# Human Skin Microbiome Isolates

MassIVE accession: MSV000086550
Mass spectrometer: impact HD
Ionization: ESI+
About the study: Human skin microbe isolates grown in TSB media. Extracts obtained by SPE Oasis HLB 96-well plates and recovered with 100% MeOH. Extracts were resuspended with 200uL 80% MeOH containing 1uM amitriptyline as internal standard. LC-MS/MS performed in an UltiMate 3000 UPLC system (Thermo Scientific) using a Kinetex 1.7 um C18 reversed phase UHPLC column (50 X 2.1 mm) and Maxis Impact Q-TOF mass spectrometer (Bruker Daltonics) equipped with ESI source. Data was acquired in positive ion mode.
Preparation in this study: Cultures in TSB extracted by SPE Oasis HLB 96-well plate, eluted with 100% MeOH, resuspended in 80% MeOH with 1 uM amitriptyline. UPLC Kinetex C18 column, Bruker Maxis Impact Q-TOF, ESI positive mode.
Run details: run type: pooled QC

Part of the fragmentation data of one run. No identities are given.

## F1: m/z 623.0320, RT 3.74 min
623.0319 100
540.0040 96
477.9852 38
558.0151 32
475.9894 23
393.9635 22
455.9829 21
413.9713 15
415.9659 14
331.9438 12
541.0068 11
351.9504 9
289.9307 7
457.9794 6

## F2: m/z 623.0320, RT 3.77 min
623.0311 100
540.0037 94
477.9849 37
558.0151 30
393.9633 21
455.9825 19
475.9890 19
415.9651 13
413.9703 13
331.9437 10
541.0049 9
351.9499 8
289.9305 7
457.9787 6

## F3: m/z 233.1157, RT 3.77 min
218.0911 100
203.0665 83
191.0656 76
204.0736 64
233.1158 53
205.0821 53
217.0833 46
178.0561 37
91.0226 36
105.0398 29
117.0419 29
192.0722 23
202.0590 20
155.0621 17

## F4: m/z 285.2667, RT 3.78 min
174.9939 100
148.9880 35
130.9746 31
167.0001 27
191.0010 14
147.0546 10
112.9606 9
213.1097 8
209.0155 7
109.0719 6
98.9467 6
185.0747 6
81.0384 6
132.0646 5

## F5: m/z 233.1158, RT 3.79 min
218.0908 100
203.0664 97
191.0653 73
204.0735 68
205.0814 56
233.1158 53
217.0831 42
91.0224 40
178.0565 36
105.0401 32
117.0419 29
155.0620 22
192.0712 22
190.0573 18

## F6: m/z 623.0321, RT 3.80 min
623.0312 100
540.0038 89
477.9852 34
558.0140 30
393.9638 21
475.9895 19
455.9821 18
415.9666 12
413.9715 12
331.9433 11
541.0068 9
351.9510 7
457.9789 6
289.9308 5

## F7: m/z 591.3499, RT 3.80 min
278.1768 100
279.1805 21
233.1155 16
234.1199 3

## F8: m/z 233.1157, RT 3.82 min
218.0908 100
203.0657 86
191.0655 74
204.0737 66
233.1156 57
205.0824 48
217.0835 47
91.0228 39
117.0417 36
178.0567 31
105.0403 28
155.0622 24
192.0726 22
190.0566 17

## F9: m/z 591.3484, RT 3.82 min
278.1768 100
279.1802 20
233.1158 18
234.1219 3

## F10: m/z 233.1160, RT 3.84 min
218.0910 100
203.0665 97
191.0654 73
204.0739 63
233.1162 44
217.0834 44
91.0227 42
205.0821 41
105.0403 28
178.0568 28
117.0426 25
155.0613 22
190.0584 21
192.0716 20

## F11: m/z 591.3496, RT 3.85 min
278.1767 100
279.1802 21
233.1161 16
105.0414 3
191.0656 3

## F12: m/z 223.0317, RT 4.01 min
208.9931 100
190.9816 59
207.0149 47
208.0154 20
130.9755 18
209.9930 13
150.9989 12
191.9839 12
169.0140 10
210.9910 9
196.9565 9
148.9902 6
166.9986 6
167.0319 6
